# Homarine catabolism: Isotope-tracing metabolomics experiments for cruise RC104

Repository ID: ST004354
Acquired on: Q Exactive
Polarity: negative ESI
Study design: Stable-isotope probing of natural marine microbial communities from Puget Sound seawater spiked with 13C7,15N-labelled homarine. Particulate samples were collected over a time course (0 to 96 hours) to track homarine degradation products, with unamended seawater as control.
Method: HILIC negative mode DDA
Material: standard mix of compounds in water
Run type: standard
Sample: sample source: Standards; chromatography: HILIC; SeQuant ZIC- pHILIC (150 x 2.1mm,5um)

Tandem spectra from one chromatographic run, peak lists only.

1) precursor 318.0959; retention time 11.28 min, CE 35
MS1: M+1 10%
265.9438 (5), 256.0959 (6), 226.0485 (6), 197.0215 (23), 182.0582 (6), 181.0265 (5), 171.0057 (100), 152.9949 (19), 124.9998 (25), 122.9843 (5), 96.9686 (8), 78.9578 (49), 60.9919 (22)

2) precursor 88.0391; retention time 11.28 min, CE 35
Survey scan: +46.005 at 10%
88.0392 (100), 74.0140 (1), 73.9893 (1), 67.9903 (1)

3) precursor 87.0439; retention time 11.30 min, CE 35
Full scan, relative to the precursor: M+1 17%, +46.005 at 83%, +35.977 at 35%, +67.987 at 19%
87.0440 (100), 73.9824 (4)

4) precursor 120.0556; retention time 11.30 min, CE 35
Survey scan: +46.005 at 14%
120.0556 (100), 105.9304 (2), 94.9919 (2), 79.0289 (4), 74.8786 (2), 65.9973 (3), 65.0134 (4), 61.9872 (4)

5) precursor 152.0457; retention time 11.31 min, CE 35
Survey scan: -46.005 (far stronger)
152.0452 (28), 142.9645 (24), 134.9595 (100), 122.0361 (46), 114.0246 (25), 110.0712 (29), 107.0682 (28), 82.0397 (30), 81.0447 (35), 78.9578 (95), 74.9926 (27), 72.0078 (27), 63.9698 (21), 63.0412 (20), 51.0443 (22)

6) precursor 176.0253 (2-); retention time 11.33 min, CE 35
292.1626 (6), 224.2892 (13), 149.9621 (17), 143.0454 (100), 135.9816 (18), 134.0349 (7), 131.0277 (9), 124.0797 (6), 110.9793 (6), 103.9168 (6), 100.0028 (46), 99.0552 (35), 78.9177 (7), 76.9515 (10), 74.0236 (17), 74.0058 (15), 71.7599 (6), 70.7974 (7), 67.8661 (6), 64.9512 (6), 63.9436 (7), 58.0287 (22)

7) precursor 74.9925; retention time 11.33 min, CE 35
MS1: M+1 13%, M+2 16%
74.9926 (100)

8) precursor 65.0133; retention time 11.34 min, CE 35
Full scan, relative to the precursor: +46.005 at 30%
65.0133 (100), 63.0196 (1), 62.9846 (1), 62.9684 (1)

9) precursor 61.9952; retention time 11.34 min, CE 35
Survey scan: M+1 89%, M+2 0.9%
61.9952 (25), 61.9872 (100)

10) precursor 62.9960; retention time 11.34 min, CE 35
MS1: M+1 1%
62.9962 (100), 60.9919 (1)

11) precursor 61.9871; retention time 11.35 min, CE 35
61.9952 (23), 61.9872 (100)

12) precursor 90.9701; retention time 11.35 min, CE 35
90.9702 (100), 79.0069 (1), 75.9610 (1), 74.9896 (18), 71.0976 (1), 64.0181 (1), 59.9661 (1), 50.0024 (2)
